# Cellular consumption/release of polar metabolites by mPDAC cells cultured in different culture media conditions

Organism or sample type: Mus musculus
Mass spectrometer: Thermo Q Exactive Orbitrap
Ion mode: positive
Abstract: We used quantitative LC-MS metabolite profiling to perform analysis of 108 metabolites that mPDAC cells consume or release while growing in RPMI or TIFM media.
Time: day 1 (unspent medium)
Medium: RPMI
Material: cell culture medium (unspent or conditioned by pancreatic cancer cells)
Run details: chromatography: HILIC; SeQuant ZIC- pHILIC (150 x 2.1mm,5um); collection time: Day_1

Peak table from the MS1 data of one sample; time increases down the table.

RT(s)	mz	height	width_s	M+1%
649	113.159	2.5e5	6	-
649	235.072	7.9e4	10	-
649	275.136	7.6e4	14	-
649	89.071	7.5e4	35	-
649	294.446	6.1e4	25	-
649	104.135	6.0e4	14	-
651	212.106	6.2e5	12	-
651	112.157	2.8e5	18	-
651	625.146	1.3e5	12	-
651	139.051	9.2e4	40	-
651	424.139	8.5e4	6	-
651	201.124	7.6e4	17	-
651	262.125	7.2e4	24	-
651	111.056	6.9e4	31	-
651	130.061	6.8e4	26	-
651	205.905	4.5e4	11	-
652	109.124	5.0e5	18	-
652	182.085	1.9e5	20	-
652	305.146	1.1e5	13	-
652	405.200	8.6e4	20	-
652	92.071	8.0e4	28	-
652	79.990	7.6e4	28	-
652	195.079	7.6e4	14	-
652	89.079	7.4e4	64	-
652	190.050	5.6e4	43	-
653	351.152	1.9e5	18	-
653	647.128	1.4e5	14	-
653	159.582	1.2e5	10	-
653	172.097	1.1e5	75	-
653	191.141	1.0e5	14	-
653	106.046	1.0e5	13	-
653	275.174	9.6e4	20	-
653	302.148	9.5e4	28	-
653	144.102	6.4e4	40	-
653	168.946	6.3e4	17	-
653	272.182	5.5e4	7	-
653	198.124	4.7e4	7	-
653	143.040	4.6e4	12	-
653	244.080	4.5e4	17	-
653	163.094	4.4e4	22	-
654	286.153	3.3e5	23	-
654	104.116	1.3e5	13	-
654	200.129	7.1e4	26	-
654	96.096	7.1e4	12	-
654	144.928	6.4e4	16	-
654	97.992	5.3e4	19	-
654	277.095	5.1e4	7	-
655	128.954	4.3e5	22	-
655	86.060	2.6e5	19	-
655	365.106	2.3e5	26	-
655	400.888	1.7e5	22	38
655	114.161	1.3e5	18	-
655	203.053	9.3e4	28	-
655	313.200	6.8e4	8	-
655	228.135	6.4e4	24	-
655	159.641	6.2e4	17	-
655	136.062	5.6e4	10	-
655	100.087	5.0e4	18	-
655	256.782	4.5e4	24	-
655	300.202	4.4e4	5	-
657	74.097	5.3e5	91	-
657	261.122	4.9e5	26	-
657	113.169	1.1e5	13	-
657	360.151	1.1e5	29	-
657	322.911	1.1e5	19	-
657	209.178	8.0e4	10	-
657	180.102	7.0e4	16	-
657	137.984	4.8e4	11	-
657	260.161	4.5e4	18	-
658	263.136	2.1e5	16	-
658	299.116	6.5e4	22	-
658	140.119	4.7e4	23	-
658	180.075	4.5e4	14	-
658	358.224	4.4e4	7	-
659	104.112	2.0e5	7	-
659	104.067	7.9e4	18	-
659	193.095	7.9e4	16	-
659	282.170	6.3e4	11	-
659	156.071	6.1e4	11	-
659	186.107	5.3e4	13	-
659	210.088	4.9e4	22	-
659	142.117	4.6e4	11	-
660	104.111	2.5e5	22	-
660	240.128	2.3e5	13	-
660	104.098	1.4e5	18	-
660	104.118	1.3e5	6	-
660	332.134	1.2e5	13	-
660	424.120	6.7e4	8	-
660	195.155	6.1e4	23	-
660	217.119	4.8e4	27	-
660	100.076	4.4e4	42	-
661	310.152	4.1e5	13	-
661	266.110	1.0e5	23	-
661	83.086	6.9e4	24	-
663	284.996	4.3e5	12	-
663	306.977	2.0e5	11	-
663	271.028	1.9e5	11	-
663	189.135	1.7e5	23	-
663	314.215	1.5e5	18	-
663	300.108	1.3e5	13	-
663	278.988	1.2e5	11	-
663	115.088	8.1e4	8	-
663	131.082	5.4e4	50	-
663	106.075	5.2e4	14	-
663	261.161	5.2e4	23	-
663	341.987	5.1e4	7	-
663	238.200	5.0e4	44	-
663	138.056	4.9e4	19	-
664	377.146	2.5e5	20	-
664	271.182	1.7e5	11	-
664	318.199	1.6e5	16	-
664	324.218	1.1e5	12	-
664	160.181	7.5e4	19	-
664	277.151	6.3e4	11	-
664	212.162	6.2e4	6	-
664	156.139	5.7e4	19	-
664	286.209	5.7e4	7	-
664	286.991	4.7e4	6	-
665	240.168	3.8e5	7	-
665	232.141	2.5e5	7	-
665	271.190	9.7e4	6	-
665	283.123	8.8e4	27	-
665	316.189	7.9e4	25	-
665	349.213	7.8e4	8	-
665	147.085	7.7e4	10	-
665	140.082	7.1e4	40	-
665	141.139	6.6e4	24	-
665	419.316	4.5e4	27	-
665	145.986	4.4e4	54	-
665	166.087	4.4e4	42	-
665	252.145	4.4e4	44	-
666	249.046	5.5e5	11	-
666	299.196	1.1e5	5	-
666	306.188	1.1e5	7	-
666	265.127	8.0e4	10	-
666	318.080	6.1e4	7	-
666	238.059	6.0e4	14	-
666	251.042	5.3e4	8	-
666	164.009	5.3e4	12	-
666	126.055	4.5e4	35	-
667	288.177	5.9e5	11	-
667	104.075	6.6e4	7	-
667	235.093	5.7e4	5	-
667	307.162	5.5e4	16	-
667	131.163	5.5e4	41	-
669	243.120	3.0e5	6	-
669	306.132	1.9e5	6	-
669	271.134	1.6e5	18	-
669	152.074	1.5e5	6	-
669	212.106	1.2e5	14	-
669	164.930	1.1e5	6	-
669	638.329	7.7e4	18	-
669	250.093	7.6e4	5	-
669	260.077	6.1e4	6	-
669	88.058	4.7e4	7	-
670	142.027	3.1e5	13	-
670	403.085	1.4e5	13	-
670	262.908	1.2e5	6	-
670	300.892	7.1e4	6	-
670	295.114	6.6e4	8	-
670	291.119	6.3e4	30	-
670	318.125	4.8e4	6	-
670	306.182	4.6e4	6	-
671	163.098	1.1e5	28	-
672	436.880	7.5e4	22	-
672	122.027	5.4e4	31	-
672	264.160	4.9e4	28	-
673	212.084	6.7e4	9	-
673	414.885	5.1e4	22	-
675	358.877	2.2e5	21	-
676	336.895	2.4e5	16	-
676	353.921	1.9e5	15	-
677	438.843	3.2e5	12	-
677	416.861	2.9e5	10	-
677	433.888	2.5e5	11	-
677	536.821	7.4e4	12	-
677	676.752	7.3e4	16	-
677	629.841	7.2e4	13	-
677	573.821	5.7e4	12	-
678	531.865	1.1e5	12	-
678	400.901	5.2e4	10	-
678	671.798	5.2e4	13	-
678	414.898	4.8e4	15	-
679	460.825	7.4e4	16	-
679	634.796	6.1e4	15	-
679	557.861	5.0e4	15	-
679	578.776	4.5e4	12	-
679	540.835	4.5e4	15	-
682	252.081	1.2e5	12	-
682	192.066	4.6e4	19	-
684	278.910	6.0e4	24	-
684	534.857	5.2e4	18	-
686	132.102	3.9e5	33	-
686	218.125	3.5e5	13	9
687	478.836	1.3e5	28	-
687	338.902	1.0e5	27	-
688	471.219	1.8e5	17	22
688	237.088	9.6e4	21	-
689	198.098	1.3e5	13	-
689	380.859	1.2e5	21	-
689	213.088	6.9e4	30	-
689	458.862	5.5e4	23	-
690	244.080	3.2e5	12	-
690	130.098	4.7e4	27	-
692	247.141	3.5e5	17	-
692	208.128	4.5e4	38	-
693	138.059	3.1e5	27	-
693	240.925	1.6e5	47	-
693	424.148	4.4e4	7	-
694	203.053	2.9e5	12	-
695	272.126	3.5e5	10	-
695	293.146	1.5e5	13	-
695	212.105	8.0e4	18	-
695	216.124	5.0e4	66	-
696	349.213	7.3e4	18	-
696	293.223	5.5e4	19	-
696	865.304	5.3e4	10	-
696	164.137	4.5e4	29	-
696	206.103	4.4e4	8	-
698	262.908	1.5e5	37	-
698	212.106	9.8e4	31	-
698	222.118	5.9e4	11	-
698	257.107	5.8e4	10	-
699	638.335	1.2e5	6	-
699	481.215	1.2e5	20	-
699	198.113	7.6e4	75	-
699	341.165	7.5e4	7	-
699	440.386	6.3e4	26	-
699	360.884	6.1e4	18	-
699	149.337	4.4e4	17	-
700	337.156	5.3e5	14	-
700	440.150	2.9e5	16	-
700	337.200	2.6e5	16	-
700	363.169	2.2e5	16	-
700	457.132	2.1e5	14	-
700	424.128	1.1e5	10	-
700	247.104	9.4e4	10	-
700	202.125	8.8e4	8	-
700	255.131	8.2e4	8	-
700	244.119	7.6e4	26	-
700	213.094	6.7e4	36	-
700	217.130	6.4e4	24	-
700	159.523	6.2e4	18	-
700	156.102	5.4e4	21	-
700	680.480	5.3e4	64	-
700	469.809	5.0e4	19	-
700	188.501	4.8e4	7	-
700	246.134	4.8e4	21	-
700	84.543	4.5e4	11	-
701	301.151	1.2e5	20	-
701	597.101	9.0e4	17	-
701	257.162	7.6e4	17	-
701	315.159	7.5e4	10	-
701	362.173	7.4e4	16	-
701	335.110	7.4e4	8	-
701	521.115	7.0e4	18	-
701	294.446	6.7e4	17	-
701	245.196	5.9e4	26	-
701	184.731	5.4e4	19	-
701	98.813	5.4e4	12	-
701	662.499	5.3e4	24	-
701	168.776	5.2e4	24	-
701	264.962	5.2e4	16	-
701	586.853	5.1e4	26	-
701	138.027	4.5e4	12	-
701	189.149	4.5e4	77	-
702	84.292	4.3e5	17	-
702	140.156	2.6e5	24	-
702	359.155	2.2e5	16	-
702	415.150	1.7e5	16	-
702	159.582	1.4e5	11	-
702	246.243	1.1e5	43	-
702	548.261	1.0e5	11	-
702	523.458	7.0e4	17	-
702	114.066	6.6e4	12	-
702	424.006	5.7e4	13	-
702	753.790	5.7e4	13	-
702	115.618	5.6e4	12	-
702	301.951	5.0e4	11	-
702	256.782	4.8e4	25	-
702	141.066	4.6e4	10	-
702	128.709	4.6e4	20	-
702	224.332	4.6e4	8	-
702	479.114	4.5e4	12	-
702	216.327	4.5e4	24	-
702	136.105	4.4e4	19	-
704	183.171	1.2e5	11	-
704	70.064	8.2e4	14	-
704	865.328	7.6e4	12	-
704	350.417	6.5e4	18	-
704	159.641	6.4e4	10	-
704	133.074	4.7e4	20	-
705	337.189	5.9e5	17	-
705	519.124	4.0e5	17	26
705	335.157	2.6e5	20	21
705	518.128	1.5e5	11	-
705	187.119	1.2e5	14	-
705	332.186	1.1e5	113	-
705	130.098	9.2e4	12	-
705	70.066	6.4e4	18	-
705	192.272	5.8e4	17	-
705	159.526	5.3e4	25	-
705	159.643	5.1e4	20	-
705	110.072	4.8e4	24	-
705	152.945	4.6e4	13	-
706	337.113	1.6e5	17	-
706	353.167	6.5e4	22	-
706	294.207	6.4e4	14	-
706	662.516	5.5e4	14	-
706	218.985	5.0e4	26	-
706	214.108	4.9e4	11	-
706	275.172	4.8e4	11	-
706	250.888	4.5e4	26	-
706	196.081	4.5e4	28	-
706	392.288	4.5e4	23	-
707	337.237	9.7e4	12	-
707	159.585	9.1e4	7	-
707	213.160	7.7e4	79	-
707	599.141	6.9e4	12	-
707	250.988	6.1e4	71	-
707	226.108	4.9e4	24	-
708	183.975	1.1e5	70	-
708	404.866	7.5e4	36	-
708	337.127	6.1e4	10	-
710	323.157	6.4e5	13	12
710	300.893	9.8e4	43	-
710	141.079	5.9e4	86	-
710	199.170	5.5e4	13	-
710	208.128	5.2e4	44	-
711	301.164	2.1e5	12	-
711	608.239	8.3e4	14	-
711	260.114	6.8e4	23	-
712	138.055	1.4e5	16	-
713	233.125	6.6e5	16	10
713	170.129	6.9e4	7	-
713	166.087	5.0e4	17	-
714	300.109	2.5e5	14	21
714	427.096	9.4e4	13	-
714	340.885	6.2e4	39	-
714	173.129	4.8e4	8	-
714	246.134	4.6e4	105	-
716	142.948	2.8e5	74	-
716	122.082	5.0e4	47	-
716	89.071	4.4e4	71	-
717	212.085	7.6e4	18	-
717	161.096	7.6e4	10	-
717	342.203	5.5e4	82	-
717	138.039	4.6e4	36	-
718	211.178	3.3e5	18	-
718	203.151	1.6e5	19	-
718	375.939	4.9e4	53	-
718	228.233	4.7e4	38	-
719	220.926	1.2e5	58	-
719	388.159	6.1e4	12	-
721	380.895	6.4e4	42	-
721	261.953	6.1e4	38	-
722	216.688	2.1e5	22	-
722	300.180	1.6e5	12	-
722	212.105	6.0e4	16	-
722	131.082	4.7e4	71	-
724	287.137	1.2e5	11	-
724	202.125	6.1e4	17	-
724	216.186	5.8e4	8	-
725	464.130	9.4e4	11	-
725	249.120	5.4e4	17	-
727	442.148	4.0e5	15	21
727	86.060	2.1e5	91	-
727	164.930	1.8e5	59	-
727	402.877	6.2e4	36	-
728	295.094	6.8e4	12	-
729	104.074	5.9e4	52	-
731	315.199	2.5e5	13	-
731	272.118	5.3e4	10	-
731	360.324	4.4e4	53	-
734	304.162	4.5e4	12	-
735	212.106	7.0e4	15	-
735	318.143	6.0e4	19	-
736	300.133	1.8e5	17	-
736	311.171	7.8e4	23	-
738	499.226	2.3e5	17	21
738	225.124	7.7e4	34	-
739	331.148	5.3e4	22	-
739	242.908	4.6e4	57	-
741	273.145	8.5e4	25	-
744	291.156	1.2e5	28	-
744	302.148	1.1e5	40	-
744	195.117	6.3e4	13	-
744	212.106	6.2e4	5	-
745	655.209	7.4e4	13	-
745	316.189	7.1e4	40	-
746	633.227	4.4e5	15	-
746	400.888	7.9e4	42	-
746	632.223	6.9e4	13	-
746	635.223	4.9e4	13	-
747	377.146	4.7e5	13	-
747	287.137	2.8e5	13	-
747	372.191	1.5e5	13	-
747	269.127	4.5e4	15	-
748	317.117	4.7e4	13	-
751	249.156	1.0e5	15	-
